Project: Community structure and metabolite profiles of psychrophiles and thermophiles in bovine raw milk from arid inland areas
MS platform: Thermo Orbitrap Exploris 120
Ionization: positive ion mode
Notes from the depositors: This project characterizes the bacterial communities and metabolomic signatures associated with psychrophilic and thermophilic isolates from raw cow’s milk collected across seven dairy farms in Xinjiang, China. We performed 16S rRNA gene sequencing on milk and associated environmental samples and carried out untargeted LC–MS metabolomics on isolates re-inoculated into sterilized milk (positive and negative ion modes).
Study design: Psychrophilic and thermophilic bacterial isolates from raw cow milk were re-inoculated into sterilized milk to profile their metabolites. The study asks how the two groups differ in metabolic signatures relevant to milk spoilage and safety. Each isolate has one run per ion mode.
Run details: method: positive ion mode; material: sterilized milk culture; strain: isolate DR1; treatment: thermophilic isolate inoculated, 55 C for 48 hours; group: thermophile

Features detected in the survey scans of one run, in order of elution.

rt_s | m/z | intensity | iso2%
354 | 457.3261 | 3.4e5 | -
354 | 459.8036 | 2.0e5 | -
354 | 418.3902 | 1.1e5 | -
354 | 295.1911 | 1.0e5 | -
354 | 315.1214 | 7.8e4 | -
354 | 431.3253 | 7.1e4 | -
354 | 700.5180 | 7.0e4 | -
354 | 448.8131 | 6.3e4 | -
354 | 575.7198 | 6.0e4 | -
355 | 278.2099 | 4.9e5 | -
355 | 346.2236 | 1.8e5 | -
355 | 426.7992 | 7.8e4 | -
355 | 590.0607 | 7.3e4 | -
355 | 852.5909 | 6.7e4 | -
355 | 113.0600 | 2.0e5 | -
355 | 301.1654 | 1.5e5 | -
355 | 330.5015 | 5.7e4 | -
355 | 435.3126 | 4.6e5 | -
355 | 318.1920 | 3.0e5 | -
355 | 437.7903 | 2.9e5 | -
355 | 399.3269 | 2.7e5 | -
355 | 419.3150 | 2.1e5 | -
355 | 252.1238 | 2.0e5 | -
355 | 417.3376 | 1.6e5 | -
355 | 396.2728 | 8.5e4 | -
355 | 418.2858 | 7.2e4 | -
355 | 395.1689 | 6.8e4 | -
356 | 808.5634 | 2.1e5 | -
356 | 404.7859 | 1.1e5 | -
356 | 418.2567 | 9.0e4 | -
356 | 311.1846 | 5.8e4 | -
356 | 413.2998 | 3.9e5 | -
356 | 415.7772 | 3.2e5 | -
356 | 297.2433 | 1.9e5 | -
356 | 575.3853 | 9.3e4 | -
356 | 352.2530 | 9.1e4 | -
356 | 253.1440 | 8.3e4 | -
356 | 764.5386 | 4.4e5 | -
356 | 140.0685 | 2.0e5 | -
356 | 382.7729 | 7.3e4 | -
356 | 290.2099 | 3.5e5 | -
356 | 268.2279 | 2.7e5 | -
356 | 393.7640 | 2.4e5 | -
356 | 251.1649 | 1.4e5 | -
356 | 374.2597 | 1.1e5 | -
356 | 769.4936 | 1.1e5 | -
356 | 559.0582 | 7.4e4 | -
357 | 396.2416 | 1.1e5 | -
357 | 725.4682 | 2.5e5 | -
357 | 577.2021 | 1.1e5 | -
357 | 572.2467 | 7.1e4 | -
357 | 703.4860 | 6.5e4 | -
357 | 310.3115 | 5.7e4 | -
357 | 406.3300 | 2.7e5 | -
357 | 191.1800 | 7.5e4 | -
357 | 600.2783 | 6.4e4 | -
358 | 681.4416 | 3.9e5 | 13
358 | 751.6212 | 3.4e5 | 19
358 | 659.4595 | 1.5e5 | -
358 | 303.1347 | 1.1e5 | -
358 | 310.2363 | 8.2e4 | -
358 | 301.1079 | 7.0e4 | -
358 | 711.3101 | 6.3e4 | -
358 | 288.2542 | 5.3e5 | -
358 | 411.2157 | 2.5e5 | -
358 | 328.3221 | 2.2e5 | -
358 | 817.5033 | 1.1e5 | -
358 | 692.9608 | 6.2e4 | -
358 | 242.2850 | 6.1e5 | -
358 | 637.4147 | 4.7e5 | -
358 | 358.3328 | 3.2e5 | -
358 | 615.4329 | 2.1e5 | -
358 | 688.2349 | 1.3e5 | -
358 | 560.7101 | 7.8e4 | -
358 | 653.4348 | 7.5e4 | -
358 | 683.2788 | 6.2e4 | -
358 | 389.2335 | 3.2e5 | -
358 | 398.8294 | 6.3e4 | -
358 | 135.0808 | 5.7e4 | -
358 | 397.2020 | 5.7e4 | -
359 | 593.3889 | 5.6e5 | 9
359 | 851.4001 | 2.7e5 | 16
359 | 191.1436 | 1.7e5 | -
359 | 439.2009 | 1.6e5 | -
359 | 209.1906 | 1.5e5 | -
359 | 119.0859 | 9.1e4 | -
359 | 340.3221 | 9.0e4 | -
359 | 468.3099 | 7.7e4 | -
359 | 281.1390 | 6.8e4 | -
359 | 100.0139 | 6.6e4 | -
359 | 546.0351 | 6.4e4 | -
359 | 743.3116 | 5.7e4 | -
359 | 238.2173 | 6.4e5 | -
359 | 571.4070 | 2.9e5 | -
359 | 328.3585 | 6.0e4 | -
359 | 314.3064 | 5.4e5 | -
359 | 527.3804 | 3.7e5 | -
359 | 356.3535 | 2.1e5 | -
359 | 186.1857 | 1.8e5 | -
359 | 333.2051 | 7.7e4 | -
359 | 622.7660 | 7.3e4 | -
359 | 352.3221 | 7.2e4 | -
359 | 929.4707 | 5.7e4 | -
359 | 637.1075 | 5.7e4 | -
359 | 688.2019 | 5.6e4 | -
360 | 183.0809 | 5.9e5 | -
360 | 497.3867 | 1.7e5 | -
360 | 410.3257 | 1.0e5 | -
360 | 483.3540 | 3.7e5 | -
360 | 235.1336 | 2.6e5 | -
360 | 234.1627 | 1.2e5 | -
360 | 638.7596 | 7.3e4 | -
360 | 542.4280 | 5.5e4 | -
360 | 439.3277 | 4.2e5 | -
360 | 257.1157 | 1.9e5 | -
360 | 452.2784 | 1.1e5 | -
360 | 624.0835 | 7.6e4 | -
360 | 528.4115 | 6.3e4 | -
360 | 646.4568 | 5.9e4 | -
361 | 388.3433 | 1.7e5 | -
361 | 396.3330 | 8.8e4 | -
361 | 290.2852 | 8.8e4 | -
361 | 282.3163 | 7.8e4 | -
361 | 395.3014 | 4.4e5 | -
361 | 426.3225 | 1.6e5 | -
361 | 285.2047 | 1.1e5 | -
361 | 440.3594 | 9.1e4 | -
361 | 448.3358 | 9.0e4 | -
361 | 609.7429 | 8.3e4 | -
361 | 270.2436 | 6.1e4 | -
361 | 351.2752 | 3.8e5 | -
361 | 329.2309 | 2.2e5 | -
361 | 219.1750 | 2.1e5 | -
361 | 307.2489 | 1.8e5 | -
361 | 398.3273 | 1.3e5 | -
361 | 324.2754 | 1.2e5 | -
361 | 531.3588 | 7.8e4 | -
361 | 795.6488 | 5.9e4 | -
362 | 344.2802 | 1.4e5 | -
362 | 737.4587 | 1.3e5 | -
362 | 334.3117 | 1.1e5 | -
362 | 313.2384 | 1.1e5 | -
362 | 355.0709 | 7.6e4 | -
362 | 715.4767 | 6.3e4 | -
362 | 310.3115 | 5.8e4 | -
362 | 402.3591 | 2.1e5 | -
362 | 526.2942 | 6.9e4 | -
362 | 108.0231 | 6.5e4 | -
362 | 320.2591 | 6.2e4 | -
362 | 283.1465 | 8.3e4 | -
362 | 377.7040 | 6.8e4 | -
362 | 318.2414 | 5.9e4 | -
362 | 300.2906 | 8.0e4 | -
362 | 278.2486 | 7.0e4 | -
362 | 253.1805 | 5.7e4 | -
363 | 268.3007 | 1.7e5 | -
363 | 609.4082 | 7.6e4 | -
363 | 129.1278 | 1.5e5 | -
363 | 358.3693 | 7.1e4 | -
363 | 745.5017 | 6.8e4 | -
363 | 341.1582 | 6.1e4 | -
363 | 199.1699 | 5.5e4 | -
363 | 749.5261 | 1.6e5 | -
363 | 595.0674 | 8.2e4 | -
363 | 687.7918 | 6.4e4 | -
363 | 265.1806 | 5.8e4 | -
363 | 758.2237 | 5.7e4 | -
364 | 344.3533 | 2.7e5 | -
364 | 244.2278 | 9.2e4 | -
364 | 342.3377 | 8.2e4 | -
364 | 303.2732 | 5.7e4 | -
364 | 374.3429 | 1.3e5 | -
364 | 354.3015 | 4.3e5 | -
364 | 203.1437 | 5.6e4 | -
365 | 637.4666 | 1.8e5 | -
365 | 337.2367 | 7.8e4 | -
365 | 659.4474 | 1.5e5 | -
365 | 502.2946 | 1.5e5 | -
365 | 356.2802 | 9.8e4 | -
365 | 580.0578 | 8.2e4 | -
365 | 594.7334 | 8.2e4 | -
365 | 604.9086 | 5.9e4 | -
365 | 315.2538 | 5.5e4 | -
365 | 227.2013 | 1.8e5 | -
365 | 249.1833 | 1.5e5 | -
365 | 315.1213 | 1.1e5 | -
366 | 306.2436 | 7.8e4 | -
366 | 673.1168 | 7.5e4 | -
366 | 709.4795 | 5.9e4 | -
366 | 330.3014 | 4.2e5 | -
366 | 218.1547 | 1.0e5 | -
366 | 245.0484 | 8.7e4 | -
366 | 580.3919 | 8.2e4 | -
366 | 732.5541 | 7.5e4 | -
366 | 342.3742 | 6.8e4 | -
366 | 199.9885 | 6.7e4 | -
366 | 702.2501 | 5.5e4 | -
366 | 372.3481 | 1.6e5 | -
366 | 702.5077 | 6.2e4 | -
366 | 104.1073 | 6.0e4 | -
